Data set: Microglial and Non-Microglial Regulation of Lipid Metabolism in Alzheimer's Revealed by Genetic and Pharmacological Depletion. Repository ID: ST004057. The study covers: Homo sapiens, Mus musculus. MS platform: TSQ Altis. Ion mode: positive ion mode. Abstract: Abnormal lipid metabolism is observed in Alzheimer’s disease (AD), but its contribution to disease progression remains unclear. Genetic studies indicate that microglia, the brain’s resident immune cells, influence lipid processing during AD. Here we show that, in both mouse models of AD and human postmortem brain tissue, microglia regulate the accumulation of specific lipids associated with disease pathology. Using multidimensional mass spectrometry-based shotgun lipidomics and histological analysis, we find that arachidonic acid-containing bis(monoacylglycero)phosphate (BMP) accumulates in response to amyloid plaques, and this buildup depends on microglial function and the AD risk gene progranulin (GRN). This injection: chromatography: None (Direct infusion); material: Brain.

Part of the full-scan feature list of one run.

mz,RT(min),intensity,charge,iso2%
675.0,5.20,2.3e5,-,-
920.1,5.20,2.2e5,-,-
980.2,5.20,2.0e5,-,-
689.9,5.20,1.9e5,-,-
728.8,5.22,2.4e5,-,-
990.9,5.22,2.2e5,-,-
873.2,5.22,2.1e5,-,-
721.0,5.22,1.9e5,-,-
926.3,5.23,2.4e5,-,-
719.3,5.23,2.2e5,-,-
875.9,5.23,1.8e5,-,-
612.0,5.23,1.7e5,-,-
687.8,5.24,2.8e5,-,-
993.5,5.24,2.6e5,-,-
889.7,5.24,2.5e5,-,-
900.0,5.24,2.5e5,-,-
992.5,5.24,2.5e5,-,-
981.6,5.24,2.4e5,-,-
677.0,5.24,2.4e5,-,-
714.8,5.24,2.4e5,-,-
623.4,5.24,2.4e5,-,-
991.5,5.24,2.3e5,-,-
670.8,5.24,1.9e5,-,-
906.2,5.24,1.3e5,-,-
996.3,5.26,2.9e5,-,-
727.7,5.26,2.9e5,-,-
862.9,5.26,2.4e5,-,-
959.6,5.26,2.3e5,-,-
677.9,5.26,2.2e5,-,-
656.0,5.26,2.0e5,-,-
868.9,5.26,1.3e5,-,-
923.5,5.27,2.7e5,-,-
860.9,5.27,2.6e5,1,-
989.5,5.27,2.6e5,-,-
965.7,5.27,2.4e5,-,-
612.3,5.27,2.4e5,-,-
646.1,5.27,2.4e5,-,-
995.1,5.27,1.7e5,-,-
924.8,5.28,2.3e5,-,-
635.1,5.28,2.2e5,-,-
719.9,5.28,2.0e5,-,-
703.1,5.28,1.8e5,-,-
955.1,5.28,1.5e5,-,-
967.9,5.30,2.8e5,-,-
958.6,5.30,2.8e5,-,-
869.5,5.30,2.6e5,-,-
657.0,5.30,2.4e5,-,-
984.4,5.30,2.4e5,-,-
889.2,5.30,2.4e5,-,-
708.0,5.30,2.3e5,-,-
979.3,5.30,2.2e5,-,-
745.2,5.30,2.2e5,-,-
953.1,5.30,2.2e5,-,-
867.5,5.31,3.1e5,-,-
662.5,5.31,3.0e5,-,-
975.2,5.31,2.7e5,-,-
649.1,5.31,1.9e5,-,-
974.0,5.31,1.7e5,-,-
945.1,5.32,3.1e5,-,-
613.7,5.32,2.5e5,-,-
876.5,5.32,2.5e5,-,-
685.7,5.32,2.5e5,-,-
614.9,5.32,2.4e5,-,-
868.4,5.34,2.9e5,-,-
685.0,5.34,2.8e5,-,-
623.1,5.34,2.7e5,-,-
619.5,5.34,2.6e5,-,-
941.8,5.34,2.6e5,-,-
925.8,5.34,2.4e5,-,-
715.4,5.34,2.4e5,-,-
900.8,5.34,2.4e5,-,-
892.0,5.34,2.2e5,-,-
917.0,5.34,2.0e5,-,-
644.7,5.35,2.9e5,-,-
845.7,5.35,2.9e5,-,-
961.2,5.35,2.8e5,-,-
893.4,5.35,2.7e5,-,-
864.1,5.35,2.6e5,-,-
960.0,5.35,2.4e5,-,-
969.0,5.35,2.1e5,-,-
641.9,5.36,3.0e5,-,-
608.6,5.36,2.8e5,-,-
621.4,5.36,2.5e5,-,-
716.8,5.36,2.2e5,-,-
836.2,5.36,2.0e5,-,-
675.1,5.38,3.0e5,-,-
648.6,5.38,2.9e5,-,-
911.2,5.38,1.9e5,-,-
967.4,5.39,2.8e5,-,-
639.7,5.39,2.7e5,-,-
643.7,5.39,2.6e5,-,-
613.3,5.39,2.5e5,-,-
953.8,5.39,2.3e5,-,-
963.6,5.39,2.3e5,-,-
882.0,5.39,2.2e5,-,-
882.9,5.39,2.2e5,-,-
629.0,5.40,3.0e5,-,-
663.5,5.40,2.8e5,-,-
875.0,5.40,2.4e5,-,-
978.0,5.40,2.4e5,-,-
622.8,5.40,2.3e5,-,-
888.2,5.40,2.2e5,-,-
826.1,5.40,2.2e5,-,-
664.8,5.40,2.0e5,-,-
970.9,5.40,1.9e5,-,-
909.7,5.40,1.7e5,-,-
646.6,5.42,2.9e5,-,-
678.2,5.42,2.1e5,-,-
878.1,5.42,2.0e5,-,-
661.6,5.43,2.9e5,-,-
729.5,5.43,2.7e5,-,-
645.8,5.43,2.4e5,-,-
686.2,5.43,2.2e5,-,-
919.0,5.43,2.0e5,-,-
951.2,5.43,1.7e5,-,-
729.2,5.44,2.8e5,-,-
632.9,5.44,2.8e5,-,-
968.6,5.44,2.7e5,1,-
612.9,5.44,2.4e5,-,-
698.8,5.44,2.3e5,-,-
985.5,5.44,2.3e5,-,-
706.0,5.46,3.1e5,-,-
673.5,5.46,3.0e5,-,-
896.8,5.46,3.0e5,-,-
970.4,5.46,2.9e5,-,-
658.0,5.46,2.1e5,-,-
645.3,5.47,3.0e5,-,-
860.8,5.48,2.6e5,-,-
669.7,5.48,2.6e5,-,-
949.7,5.48,2.5e5,-,-
942.8,5.48,2.2e5,-,-
912.9,5.48,1.8e5,-,-
867.7,5.50,2.7e5,-,-
933.9,5.50,2.3e5,-,-
934.4,5.51,2.6e5,-,-
610.6,5.51,2.5e5,-,-
888.7,5.51,2.4e5,-,-
894.0,5.51,2.3e5,-,-
611.7,5.51,2.2e5,-,-
671.1,5.51,2.1e5,-,-
712.8,5.51,1.8e5,-,-
991.0,5.51,1.6e5,-,-
894.4,5.52,2.8e5,-,-
688.9,5.52,2.4e5,-,-
871.8,5.52,2.4e5,-,-
720.5,5.52,2.3e5,-,-
922.1,5.52,2.2e5,-,-
932.9,5.52,2.1e5,-,-
628.6,5.52,2.0e5,-,-
878.3,5.54,2.7e5,-,-
908.5,5.54,2.5e5,-,-
881.2,5.54,2.4e5,-,-
866.9,5.54,2.4e5,-,-
832.0,5.54,1.5e5,-,-
616.7,5.55,2.8e5,-,-
906.5,5.55,2.8e5,-,-
730.1,5.55,2.4e5,-,-
960.9,5.55,2.3e5,-,-
829.0,5.55,2.3e5,-,-
979.0,5.55,1.8e5,-,-
654.1,5.55,1.8e5,-,-
902.1,5.55,1.3e5,-,-
927.6,5.56,2.7e5,-,-
920.6,5.56,2.6e5,-,-
744.9,5.56,2.6e5,-,-
667.7,5.56,2.4e5,-,-
914.1,5.56,2.3e5,-,-
645.7,5.56,2.3e5,-,-
885.9,5.56,2.2e5,-,-
965.8,5.56,1.8e5,-,-
617.6,5.58,2.9e5,-,-
624.9,5.58,2.8e5,-,-
988.6,5.58,2.6e5,-,-
985.5,5.58,2.1e5,-,-
863.5,5.59,3.0e5,-,-
967.7,5.59,2.9e5,-,-
610.0,5.59,2.6e5,-,-
917.7,5.59,2.3e5,-,-
623.7,5.60,2.5e5,-,-
663.9,5.60,2.3e5,-,-
979.4,5.60,2.3e5,-,-
917.3,5.60,2.2e5,-,-
951.6,5.62,3.0e5,-,-
658.5,5.62,2.7e5,-,-
675.0,5.62,2.6e5,-,-
728.1,5.62,2.3e5,-,-
899.0,5.62,2.1e5,-,-
655.9,5.62,2.1e5,-,-
936.5,5.63,2.7e5,-,-
883.6,5.63,2.7e5,-,-
688.1,5.63,2.7e5,-,-
924.5,5.63,2.5e5,-,-
900.1,5.63,2.4e5,-,-
999.0,5.63,1.8e5,-,-
708.0,5.63,1.8e5,-,-
619.9,5.64,2.8e5,-,-
859.3,5.64,2.5e5,-,-
616.1,5.64,2.4e5,-,-
748.1,5.64,2.3e5,-,-
896.0,5.64,2.1e5,-,-
